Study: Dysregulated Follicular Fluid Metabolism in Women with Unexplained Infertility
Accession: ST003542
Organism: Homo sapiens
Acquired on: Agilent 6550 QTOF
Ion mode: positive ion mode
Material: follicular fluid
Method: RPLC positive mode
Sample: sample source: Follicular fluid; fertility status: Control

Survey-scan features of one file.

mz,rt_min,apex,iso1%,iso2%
792.2289,5.23,2.4e3,-,-
479.0291,5.23,2.4e3,-,-
476.0924,5.23,2.1e3,-,-
221.0741,5.23,2.1e3,-,-
315.1738,5.23,2.1e3,-,-
533.3010,5.30,1.0e4,31,-
331.1330,5.30,8.5e3,-,-
255.1210,5.30,8.0e3,-,-
201.1094,5.30,7.2e3,-,-
477.0307,5.30,3.7e3,-,-
183.1355,5.30,3.0e3,-,-
206.1876,5.30,2.9e3,-,-
185.0928,5.30,2.7e3,-,-
504.1231,5.30,2.2e3,-,-
233.1498,5.30,2.0e3,-,-
415.1318,5.34,1.6e4,18,11
328.2287,5.34,1.3e4,21,-
356.2589,5.34,6.3e3,-,-
753.3010,5.34,5.8e3,-,-
216.1206,5.34,3.1e3,-,-
168.1362,5.34,2.9e3,-,-
137.0582,5.34,2.8e3,-,-
293.1700,5.34,2.4e3,-,-
436.2469,5.34,2.3e3,-,-
327.1404,5.34,1.9e3,-,-
480.0127,5.34,1.8e3,-,-
169.1206,5.34,1.8e3,-,-
331.1690,5.38,1.3e4,17,-
719.2695,5.38,8.0e3,44,-
197.1511,5.38,4.8e3,-,-
505.3061,5.38,4.7e3,-,-
121.0272,5.38,4.0e3,-,-
137.1306,5.38,3.2e3,-,-
208.0640,5.38,3.1e3,-,-
500.2361,5.38,1.8e3,-,-
410.0970,5.38,1.6e3,-,-
220.0860,5.44,1.5e4,-,-
624.2657,5.44,1.4e4,-,-
274.1972,5.44,1.2e4,-,-
342.2101,5.44,1.0e4,23,-
135.0787,5.44,9.9e3,-,-
507.2467,5.44,9.9e3,30,-
474.2292,5.44,7.9e3,-,-
127.0360,5.44,7.8e3,-,-
790.3715,5.44,7.4e3,50,-
460.2521,5.44,5.6e3,-,-
113.0579,5.44,5.2e3,-,-
300.1777,5.44,5.2e3,-,-
147.0633,5.44,5.0e3,-,-
795.3267,5.44,4.6e3,-,-
222.0848,5.44,4.1e3,-,-
265.1038,5.44,3.8e3,-,-
253.1540,5.44,3.6e3,-,-
163.0352,5.44,3.5e3,-,-
107.0834,5.44,3.1e3,-,-
219.1338,5.44,3.1e3,-,-
104.0592,5.44,3.0e3,-,-
213.0654,5.44,2.9e3,-,-
230.0705,5.44,2.9e3,-,-
476.2461,5.44,2.7e3,-,-
139.0721,5.44,2.6e3,-,-
201.1243,5.44,1.9e3,-,-
325.2180,5.49,1.6e4,-,-
341.2135,5.49,1.6e4,-,-
446.2493,5.49,1.5e4,26,-
336.1116,5.49,9.9e3,-,-
102.0901,5.49,8.7e3,-,-
398.2009,5.49,7.8e3,-,-
251.1249,5.49,6.1e3,-,-
424.3006,5.49,5.9e3,-,-
466.2179,5.49,5.4e3,-,-
413.1728,5.49,5.0e3,-,-
129.0530,5.49,4.0e3,-,-
263.0882,5.49,3.9e3,-,-
336.1531,5.49,3.8e3,-,-
370.2743,5.49,2.8e3,-,-
102.0451,5.49,2.7e3,-,-
145.0475,5.49,2.7e3,-,-
129.0658,5.49,2.6e3,-,-
450.2263,5.49,2.4e3,-,-
414.1760,5.49,2.4e3,-,-
430.2147,5.49,2.3e3,-,-
228.1924,5.49,2.2e3,-,-
461.0991,5.49,2.1e3,-,-
374.2091,5.49,2.1e3,-,-
471.1283,5.49,2.0e3,-,-
250.1699,5.55,1.5e4,27,-
501.3477,5.55,9.7e3,33,-
499.3323,5.55,8.6e3,-,-
458.2306,5.55,8.1e3,26,-
271.1667,5.55,6.9e3,-,-
309.2228,5.55,5.4e3,-,-
467.2263,5.55,5.0e3,-,-
209.1137,5.55,4.5e3,-,-
572.3890,5.55,4.3e3,-,-
249.1096,5.55,3.1e3,-,-
250.0835,5.55,3.0e3,-,-
464.1865,5.55,3.0e3,-,-
437.3077,5.55,2.5e3,-,-
232.0712,5.55,2.3e3,-,-
431.1982,5.55,2.2e3,-,-
192.1367,5.55,2.1e3,-,-
191.9386,5.55,1.4e3,-,-
116.0688,5.60,1.5e4,-,-
289.1420,5.60,1.2e4,23,-
311.1833,5.60,1.1e4,-,-
237.1107,5.60,6.9e3,-,-
303.1923,5.60,6.8e3,-,-
360.2338,5.60,6.4e3,-,-
130.9772,5.60,5.9e3,-,-
158.9715,5.60,5.7e3,-,-
203.1403,5.60,5.4e3,-,-
165.1248,5.60,4.8e3,-,-
445.2284,5.60,4.1e3,-,-
472.2682,5.60,3.9e3,-,-
299.1367,5.60,3.8e3,-,-
253.1392,5.60,3.7e3,-,-
239.1585,5.60,2.9e3,-,-
403.2242,5.60,2.5e3,-,-
191.0829,5.60,2.3e3,-,-
402.2227,5.60,2.3e3,-,-
457.2339,5.60,2.0e3,-,-
298.1972,5.60,2.0e3,-,-
193.1338,5.60,1.9e3,-,-
135.0431,5.60,1.7e3,-,-
255.1479,5.64,1.4e4,23,-
181.1198,5.64,1.2e4,-,-
361.2155,5.64,1.1e4,-,-
262.2346,5.64,8.7e3,-,-
339.2317,5.64,6.8e3,-,-
420.2272,5.64,6.4e3,-,-
241.1035,5.64,6.3e3,-,-
197.0934,5.64,3.8e3,-,-
317.1675,5.64,3.0e3,-,-
244.2237,5.64,2.6e3,-,-
365.1950,5.64,2.4e3,-,-
357.2350,5.64,2.4e3,-,-
269.1712,5.64,2.3e3,-,-
203.1038,5.64,2.3e3,-,-
536.2063,5.64,2.1e3,-,-
299.1809,5.64,2.0e3,-,-
281.1709,5.64,1.6e3,-,-
112.9757,5.64,1.6e3,-,-
112.9977,5.64,1.5e3,-,-
392.2252,5.71,1.2e4,-,-
338.2287,5.71,1.1e4,-,-
375.1953,5.71,1.1e4,-,-
283.1487,5.71,1.1e4,-,-
113.9621,5.71,1.0e4,-,-
386.2360,5.71,1.0e4,-,-
483.3013,5.71,1.0e4,-,-
225.0888,5.71,8.6e3,-,-
295.1868,5.71,8.1e3,-,-
376.0970,5.71,7.9e3,-,-
331.0397,5.71,7.5e3,-,-
207.0967,5.71,5.3e3,-,-
179.1406,5.71,5.3e3,-,-
353.0213,5.71,4.9e3,-,-
284.9979,5.71,4.2e3,-,-
223.1657,5.71,3.2e3,-,-
131.9281,5.71,3.2e3,-,-
221.1512,5.71,3.1e3,-,-
149.1049,5.71,3.0e3,-,-
223.0964,5.71,2.8e3,-,-
128.9498,5.71,2.5e3,-,-
124.0823,5.71,2.3e3,-,-
489.3117,5.71,2.3e3,-,-
393.0788,5.71,2.2e3,-,-
129.0201,5.71,2.2e3,-,-
636.2886,5.71,2.0e3,-,-
265.1773,5.71,2.0e3,-,-
263.1601,5.71,1.8e3,-,-
414.0890,5.71,1.8e3,-,-
181.1561,5.71,1.8e3,-,-
307.1854,5.71,1.7e3,-,-
187.1456,5.71,1.6e3,-,-
369.2442,5.76,1.2e4,-,-
330.2229,5.76,1.2e4,-,-
561.4676,5.76,2.8e3,-,-
373.1818,5.81,1.4e4,-,-
386.2703,5.81,1.3e4,-,-
402.2658,5.81,1.3e4,-,-
395.1637,5.81,6.6e3,-,-
613.3451,5.81,5.9e3,-,-
419.2966,5.81,3.2e3,-,-
212.1616,5.87,9.7e3,-,-
796.5608,5.87,4.8e3,52,-
275.1722,5.92,1.6e4,19,-
825.4268,5.92,1.4e4,47,39
302.1839,5.92,1.1e4,-,-
405.2403,5.92,9.9e3,-,-
236.6249,5.92,5.9e3,-,-
293.1055,5.92,5.1e3,-,-
215.5906,5.92,4.5e3,-,-
208.1414,5.92,3.6e3,-,-
456.1964,5.92,3.4e3,-,-
237.1248,5.92,3.4e3,-,-
475.1713,5.92,3.3e3,-,-
169.9872,5.92,2.1e3,-,-
513.2339,5.92,2.0e3,-,-
